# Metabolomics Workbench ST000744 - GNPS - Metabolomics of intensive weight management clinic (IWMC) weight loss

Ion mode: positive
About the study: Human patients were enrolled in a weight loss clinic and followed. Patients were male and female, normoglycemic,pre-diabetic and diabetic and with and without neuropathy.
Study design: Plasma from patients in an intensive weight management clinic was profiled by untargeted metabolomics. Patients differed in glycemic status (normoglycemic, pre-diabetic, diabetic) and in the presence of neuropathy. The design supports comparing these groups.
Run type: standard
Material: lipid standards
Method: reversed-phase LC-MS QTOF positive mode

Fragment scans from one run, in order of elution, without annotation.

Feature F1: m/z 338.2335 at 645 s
59.062;1.00
60.063;0.16
60.083;0.25
88.110;0.03
135.116;0.03
149.020;0.07
205.089;0.04
236.030;0.03
256.267;0.04
277.964;0.05
279.053;0.03
279.076;0.03
279.157;0.10
321.323;0.07

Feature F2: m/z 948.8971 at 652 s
100.113;0.06
579.529;0.08
580.534;0.13
678.506;0.01
888.712;0.01
888.742;0.01
888.762;0.02
948.895;1.00

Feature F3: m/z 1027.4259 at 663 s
633.929;0.10
634.934;0.87
635.942;0.10
760.019;0.12
902.342;0.03
1027.427;1.00

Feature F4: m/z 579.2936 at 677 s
301.141;1.00
579.292;0.22

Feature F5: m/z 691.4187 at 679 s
301.141;0.31
413.267;1.00
691.419;0.40

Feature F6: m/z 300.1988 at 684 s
80.949;0.10
88.108;0.12
130.938;0.22
186.995;0.20
197.943;0.15
197.953;0.13
223.905;0.09
229.141;0.10
239.996;0.56
240.016;0.12
244.071;0.11
282.003;0.11
283.182;1.00
283.269;0.28

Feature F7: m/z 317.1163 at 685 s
88.114;0.02
128.953;0.01
196.981;0.03
210.993;0.01
214.954;0.02
229.049;0.02
256.965;0.14
256.987;0.03
257.262;0.02
258.254;0.02
275.916;0.02
282.260;0.02
299.170;0.01
317.115;1.00

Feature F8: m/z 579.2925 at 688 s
301.141;1.00
579.291;0.23

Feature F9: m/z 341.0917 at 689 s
88.110;0.04
118.947;0.05
174.977;0.06
182.998;0.05
220.981;0.12
220.991;0.05
233.034;0.05
247.053;0.06
280.937;0.10
280.974;0.05
281.012;0.07
281.036;0.06
291.199;0.07
341.094;1.00

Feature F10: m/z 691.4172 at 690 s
301.141;0.31
413.267;1.00
691.419;0.37

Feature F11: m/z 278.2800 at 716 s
98.975;0.10
121.028;0.04
149.023;1.00
158.012;0.20
205.085;0.26
218.069;0.03

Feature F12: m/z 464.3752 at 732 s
74.098;0.56
88.113;0.02
149.026;0.02
301.139;0.03
341.015;0.01
343.020;0.03
391.288;0.02
429.088;0.02
431.081;0.02
447.114;0.05
464.374;1.00

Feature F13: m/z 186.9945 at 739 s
54.940;0.08
88.023;0.12
95.088;0.09
104.993;1.00
113.974;0.17
123.080;0.11
127.084;0.09
127.955;0.62
145.096;0.19
145.963;0.42
151.073;0.09
169.086;0.10
169.965;0.79
186.995;0.90
